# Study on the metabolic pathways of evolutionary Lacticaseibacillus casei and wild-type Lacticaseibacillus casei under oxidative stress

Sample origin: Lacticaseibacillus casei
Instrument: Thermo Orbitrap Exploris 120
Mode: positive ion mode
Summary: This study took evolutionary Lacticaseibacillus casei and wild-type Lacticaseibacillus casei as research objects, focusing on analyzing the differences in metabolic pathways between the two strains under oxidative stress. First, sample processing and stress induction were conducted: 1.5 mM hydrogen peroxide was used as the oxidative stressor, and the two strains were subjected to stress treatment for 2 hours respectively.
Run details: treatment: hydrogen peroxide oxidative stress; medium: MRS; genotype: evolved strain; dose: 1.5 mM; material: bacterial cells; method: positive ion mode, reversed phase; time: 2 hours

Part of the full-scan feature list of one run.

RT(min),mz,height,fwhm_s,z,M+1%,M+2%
3.79,481.2627,3.2e6,2,2,46,-
3.79,738.4850,3.1e6,2,-,-,-
3.79,71.3762,2.5e6,3,-,-,-
3.79,702.4195,2.3e6,3,2,55,-
3.79,75.2661,2.3e6,2,-,-,-
3.79,72.3221,2.2e6,2,-,-,-
3.79,74.7679,2.2e6,1,-,-,-
3.80,397.7406,9.2e6,2,2,42,-
3.80,682.3410,3.9e6,3,2,59,-
3.80,900.5729,2.2e6,1,-,-,-
3.80,715.4087,2.2e6,2,-,-,-
3.80,939.5358,2.0e6,2,-,-,-
3.80,821.4392,1.4e7,2,1,48,15
3.80,674.8864,1.3e7,2,2,65,-
3.80,569.3511,1.0e7,3,2,53,-
3.80,666.3725,7.4e6,2,2,48,-
3.80,73.7664,4.3e6,3,-,-,-
3.80,74.7123,4.1e6,3,-,-,-
3.80,681.8378,2.5e6,4,-,-,-
3.81,591.3638,1.3e7,3,2,57,-
3.81,72.8204,9.6e6,2,-,-,-
3.81,72.8762,6.3e6,3,-,-,-
3.81,683.3424,4.1e6,3,1,46,-
3.81,213.1596,3.0e6,2,-,-,-
3.81,73.8221,2.6e6,3,-,-,-
3.81,763.8982,2.5e6,3,-,-,-
3.81,72.9319,2.2e6,3,-,-,-
3.81,390.7326,1.9e6,4,-,-,-
3.81,916.5681,6.6e6,2,1,46,-
3.81,208.0966,5.5e6,2,-,-,-
3.81,120.0443,3.7e6,2,-,-,-
3.82,696.8996,1.1e7,3,2,68,-
3.82,377.7432,1.1e7,2,2,32,-
3.82,419.7535,9.0e6,2,2,49,-
3.82,75.2664,8.0e6,2,-,-,-
3.82,386.2564,7.6e6,2,2,61,-
3.82,451.9324,6.9e6,3,3,69,-
3.82,688.3849,6.1e6,2,2,67,-
3.82,75.3221,5.6e6,2,-,-,-
3.82,138.0548,5.3e6,2,-,-,-
3.82,481.3181,4.7e6,2,2,49,-
3.82,77.1582,4.7e6,3,-,-,-
3.82,523.3286,4.4e6,1,2,54,-
3.82,76.2123,3.9e6,2,-,-,-
3.82,511.7889,3.6e6,2,2,76,-
3.82,77.2140,3.0e6,3,-,-,-
3.82,592.3651,2.9e6,4,-,-,-
3.82,76.2681,2.9e6,3,-,-,-
3.82,593.8419,2.7e6,2,-,-,-
3.82,703.8510,2.4e6,3,2,106,-
3.82,678.0661,2.3e6,3,-,-,-
3.82,615.8549,2.3e6,3,-,-,-
3.82,472.8045,2.2e6,1,-,-,-
3.82,75.3779,2.2e6,3,-,-,-
3.82,437.2563,2.2e6,3,3,78,-
3.82,754.4794,1.3e7,2,1,39,-
3.82,614.3028,5.0e6,2,1,28,-
3.82,643.8479,3.6e6,3,-,-,-
3.82,457.6078,3.0e6,3,3,81,-
3.82,737.4531,2.9e6,2,-,-,-
3.82,726.3666,2.7e6,2,2,53,-
3.82,592.3918,2.6e6,2,-,-,-
3.82,469.7787,2.5e6,3,-,-,-
3.83,472.6175,5.6e6,2,-,-,-
3.83,838.5000,5.3e6,2,1,46,-
3.83,77.7681,4.9e6,2,-,-,-
3.83,78.6583,3.3e6,3,-,-,-
3.83,727.3681,2.7e6,3,2,56,-
3.83,78.7140,2.3e6,3,-,-,-
3.83,472.9518,2.3e6,2,-,-,-
3.83,77.8238,2.1e6,2,-,-,-
3.83,404.7340,2.1e6,3,-,-,-
3.83,718.9128,1.0e7,3,2,95,-
3.83,531.8266,7.0e6,2,2,49,-
3.83,77.7123,6.8e6,2,-,-,-
3.83,710.3978,4.9e6,2,2,81,-
3.83,607.3369,4.9e6,2,2,45,-
3.83,503.3307,3.7e6,2,-,-,-
3.83,79.6042,3.4e6,3,-,-,-
3.83,614.3802,3.3e6,3,-,-,-
3.83,960.5939,2.5e6,2,-,-,-
3.83,663.7265,2.1e6,2,-,-,-
3.84,486.9588,1.0e7,3,-,-,-
3.84,492.6342,5.2e6,3,3,89,-
3.84,498.3100,4.5e6,4,-,-,-
3.84,487.6275,4.1e6,3,-,-,-
3.84,749.3812,2.9e6,2,1,55,-
3.84,526.2708,2.7e6,2,2,77,-
3.84,477.9587,2.6e6,3,3,84,-
3.84,79.6599,2.6e6,3,-,-,-
3.84,725.8655,2.0e6,2,1,73,78
3.84,391.2432,1.1e7,2,2,44,-
3.84,399.7563,9.6e6,2,2,37,-
3.84,740.9258,8.7e6,3,2,99,-
3.84,441.7667,7.7e6,2,2,50,-
3.84,408.2695,7.5e6,3,2,36,-
3.84,798.5055,6.5e6,3,1,38,-
3.84,80.1583,4.9e6,3,-,-,-
3.84,732.4111,4.7e6,2,2,73,-
3.84,238.1072,4.3e6,2,-,-,-
